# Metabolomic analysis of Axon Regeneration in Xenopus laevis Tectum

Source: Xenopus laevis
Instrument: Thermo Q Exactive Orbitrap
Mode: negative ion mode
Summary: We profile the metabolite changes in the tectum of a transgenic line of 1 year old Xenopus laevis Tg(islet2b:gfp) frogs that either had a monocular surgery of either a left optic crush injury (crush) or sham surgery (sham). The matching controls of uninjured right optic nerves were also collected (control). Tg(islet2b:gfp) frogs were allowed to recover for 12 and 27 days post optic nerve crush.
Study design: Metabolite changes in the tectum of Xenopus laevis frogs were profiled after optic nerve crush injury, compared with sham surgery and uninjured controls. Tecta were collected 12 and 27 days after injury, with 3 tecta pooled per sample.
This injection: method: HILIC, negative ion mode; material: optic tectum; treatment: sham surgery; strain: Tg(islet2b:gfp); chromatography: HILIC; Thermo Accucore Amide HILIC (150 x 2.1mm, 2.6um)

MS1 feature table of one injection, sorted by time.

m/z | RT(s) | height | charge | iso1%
222.0801 | 163 | 2.1e4 | - | -
163.8387 | 163 | 1.7e4 | - | -
197.8027 | 163 | 1.6e4 | - | -
264.9347 | 163 | 1.4e4 | - | -
146.9378 | 163 | 1.3e4 | - | -
162.9021 | 163 | 1.3e4 | - | -
196.9465 | 163 | 1.2e4 | - | -
155.9697 | 163 | 1.2e4 | - | -
332.9223 | 163 | 9.2e3 | - | -
209.0614 | 163 | 9.1e3 | - | -
219.0904 | 163 | 8.6e3 | - | -
306.9669 | 163 | 8.4e3 | - | -
173.0937 | 163 | 7.9e3 | - | -
195.8155 | 163 | 7.8e3 | - | -
119.9459 | 163 | 7.8e3 | - | -
172.0934 | 163 | 7.6e3 | - | -
177.8441 | 163 | 7.5e3 | - | -
163.8462 | 163 | 7.5e3 | - | -
199.8094 | 163 | 7.2e3 | - | -
118.9297 | 163 | 7.2e3 | - | -
174.0877 | 163 | 6.9e3 | - | -
471.7098 | 163 | 6.8e3 | - | -
179.8397 | 163 | 6.3e3 | - | -
170.9435 | 163 | 6.2e3 | - | -
287.1517 | 163 | 6.1e3 | - | -
253.8270 | 163 | 6.1e3 | - | -
172.0952 | 163 | 5.5e3 | - | -
238.9316 | 163 | 5.2e3 | - | -
257.0466 | 163 | 5.0e3 | - | -
171.8703 | 163 | 4.9e3 | - | -
210.0710 | 163 | 4.9e3 | - | -
335.9986 | 163 | 4.8e3 | - | -
211.8306 | 163 | 4.4e3 | - | -
300.0315 | 163 | 4.2e3 | - | -
167.9311 | 163 | 4.1e3 | - | -
315.1160 | 163 | 3.9e3 | - | -
206.8399 | 163 | 3.8e3 | - | -
183.9197 | 163 | 3.7e3 | - | -
110.9327 | 163 | 3.5e3 | - | -
419.0847 | 163 | 3.5e3 | - | -
237.0881 | 163 | 2.8e3 | - | -
87.7244 | 163 | 2.5e3 | - | -
182.8099 | 163 | 2.5e3 | - | -
267.7482 | 163 | 2.3e3 | - | -
71.5204 | 163 | 2.2e3 | - | -
82.9707 | 164 | 5.4e4 | - | -
112.9898 | 165 | 1.9e3 | - | -
189.8921 | 166 | 3.8e3 | - | -
199.7993 | 167 | 5.8e3 | - | -
502.7146 | 167 | 3.3e3 | - | -
302.0284 | 167 | 2.9e3 | - | -
198.8080 | 169 | 4.8e4 | - | -
259.8165 | 169 | 2.0e4 | - | -
132.8694 | 169 | 1.5e4 | - | -
197.8124 | 169 | 1.3e4 | - | -
195.8058 | 169 | 1.0e4 | - | -
469.7129 | 169 | 9.0e3 | - | -
219.8552 | 169 | 8.8e3 | - | -
245.9474 | 169 | 6.0e3 | - | -
119.9459 | 169 | 4.7e3 | - | -
140.9118 | 169 | 4.2e3 | - | -
131.0353 | 169 | 3.8e3 | - | -
789.5391 | 169 | 3.5e3 | - | -
258.8192 | 169 | 3.2e3 | - | -
231.9837 | 169 | 3.2e3 | - | -
439.6846 | 170 | 5.0e4 | - | -
128.9586 | 170 | 5.0e4 | - | -
441.6816 | 170 | 4.8e4 | - | -
139.0010 | 170 | 4.1e4 | 1 | 3
142.8957 | 170 | 3.7e4 | - | -
443.6787 | 170 | 3.2e4 | - | -
437.6877 | 170 | 2.3e4 | - | -
105.0181 | 170 | 2.0e4 | - | -
172.0837 | 170 | 1.9e4 | - | -
105.9593 | 170 | 1.8e4 | - | -
224.8033 | 170 | 1.4e4 | - | -
445.6757 | 170 | 1.2e4 | - | -
155.9697 | 170 | 1.2e4 | - | -
467.7159 | 170 | 1.0e4 | - | -
321.1030 | 170 | 1.0e4 | - | -
270.0654 | 170 | 1.0e4 | - | -
118.0135 | 170 | 9.7e3 | - | -
92.9268 | 170 | 9.0e3 | - | -
221.8522 | 170 | 8.6e3 | - | -
163.8387 | 170 | 8.5e3 | - | -
130.9557 | 170 | 8.4e3 | - | -
316.9481 | 170 | 8.2e3 | - | -
135.0037 | 170 | 7.6e3 | - | -
471.7098 | 170 | 7.3e3 | - | -
264.9347 | 170 | 7.2e3 | - | -
506.7079 | 170 | 7.1e3 | - | -
219.0904 | 170 | 6.9e3 | - | -
104.9527 | 170 | 6.7e3 | - | -
214.8797 | 170 | 6.7e3 | - | -
277.1308 | 170 | 6.4e3 | - | -
263.1152 | 170 | 5.9e3 | - | -
236.0807 | 170 | 5.6e3 | - | -
408.1796 | 170 | 5.5e3 | - | -
220.1000 | 170 | 5.5e3 | - | -
329.1316 | 170 | 5.2e3 | - | -
288.0881 | 170 | 4.8e3 | - | -
163.9074 | 170 | 4.6e3 | - | -
154.9228 | 170 | 4.6e3 | - | -
94.9239 | 170 | 4.2e3 | - | -
107.9846 | 170 | 4.2e3 | - | -
518.0747 | 170 | 4.2e3 | - | -
115.0026 | 170 | 4.2e3 | - | -
88.0028 | 170 | 4.0e3 | - | -
256.8222 | 170 | 3.6e3 | - | -
87.7271 | 170 | 3.4e3 | - | -
157.9668 | 170 | 3.4e3 | - | -
243.7957 | 170 | 3.4e3 | - | -
789.5127 | 170 | 3.3e3 | - | -
146.9650 | 170 | 3.2e3 | - | -
102.9009 | 170 | 3.0e3 | - | -
254.0123 | 170 | 2.9e3 | - | -
247.8505 | 170 | 2.8e3 | - | -
94.0034 | 170 | 2.6e3 | - | -
452.9233 | 170 | 2.5e3 | - | -
208.8264 | 170 | 2.2e3 | - | -
395.1761 | 170 | 1.9e3 | - | -
210.9003 | 170 | 1.8e3 | - | -
362.9700 | 171 | 5.8e3 | - | -
789.5232 | 171 | 2.6e3 | - | -
209.8334 | 172 | 2.7e4 | - | -
180.8991 | 172 | 2.6e4 | - | -
170.8702 | 172 | 2.5e4 | - | -
235.9260 | 172 | 2.4e4 | - | -
146.9378 | 172 | 1.4e4 | - | -
197.8133 | 172 | 1.1e4 | - | -
215.8682 | 172 | 9.2e3 | - | -
182.8961 | 172 | 8.7e3 | - | -
225.8971 | 172 | 8.5e3 | - | -
136.9089 | 172 | 7.9e3 | - | -
161.8491 | 172 | 7.6e3 | - | -
217.8653 | 172 | 7.3e3 | - | -
157.8623 | 172 | 7.0e3 | - | -
126.8800 | 172 | 6.2e3 | - | -
163.8462 | 172 | 5.9e3 | - | -
265.8512 | 172 | 5.3e3 | - | -
181.8370 | 172 | 4.8e3 | - | -
273.8275 | 172 | 4.0e3 | - | -
145.9408 | 172 | 2.6e3 | - | -
345.9827 | 172 | 2.3e3 | - | -
172.0271 | 172 | 2.2e3 | - | -
87.7297 | 172 | 2.0e3 | - | -
222.8296 | 173 | 6.9e3 | - | -
160.8378 | 173 | 2.7e3 | - | -
172.0652 | 173 | 1.8e3 | - | -
212.8817 | 179 | 2.6e3 | - | -
218.9859 | 179 | 1.9e3 | - | -
135.9700 | 180 | 1.5e4 | - | -
172.0831 | 180 | 1.5e4 | - | -
156.0559 | 180 | 1.0e4 | - | -
172.0913 | 181 | 1.7e4 | - | -
107.9927 | 181 | 1.5e4 | - | -
224.8034 | 181 | 1.2e4 | - | -
197.8130 | 181 | 1.2e4 | - | -
172.0939 | 181 | 3.9e3 | - | -
288.0878 | 181 | 3.2e3 | - | -
136.8643 | 181 | 3.0e3 | - | -
131.0352 | 181 | 2.8e3 | - | -
299.1001 | 181 | 2.1e3 | - | -
164.8327 | 181 | 1.9e3 | - | -
286.7411 | 182 | 2.4e3 | - | -
468.0778 | 182 | 2.0e3 | - | -
316.7268 | 182 | 1.9e3 | - | -
268.7960 | 183 | 1.8e3 | - | -
423.2231 | 183 | 1.8e3 | - | -
160.8685 | 184 | 5.3e3 | - | -
112.9727 | 185 | 2.2e3 | - | -
164.8354 | 186 | 5.5e4 | - | -
107.9927 | 186 | 2.9e4 | - | -
314.7292 | 186 | 4.5e3 | - | -
310.7337 | 186 | 3.7e3 | - | -
230.9860 | 186 | 1.9e3 | - | -
197.8025 | 188 | 1.4e4 | - | -
312.9732 | 188 | 7.4e3 | - | -
169.8344 | 188 | 6.5e3 | - | -
288.0873 | 188 | 4.2e3 | - | -
311.9561 | 188 | 3.5e3 | - | -
248.8026 | 188 | 3.4e3 | - | -
196.8521 | 188 | 3.3e3 | - | -
190.9967 | 188 | 2.7e3 | - | -
112.9888 | 188 | 2.2e3 | - | -
113.9879 | 189 | 5.2e4 | - | -
443.6789 | 189 | 3.8e4 | - | -
142.8957 | 189 | 3.7e4 | - | -
177.8649 | 189 | 2.7e4 | - | -
383.1577 | 189 | 2.1e4 | - | -
105.0182 | 189 | 2.1e4 | - | -
102.9557 | 189 | 1.7e4 | - | -
105.9593 | 189 | 1.6e4 | - | -
445.6759 | 189 | 1.6e4 | - | -
316.9483 | 189 | 1.5e4 | - | -
228.9939 | 189 | 1.5e4 | - | -
382.1639 | 189 | 1.4e4 | - | -
187.1066 | 189 | 1.1e4 | - | -
311.1690 | 189 | 1.1e4 | - | -
202.8022 | 189 | 7.6e3 | - | -
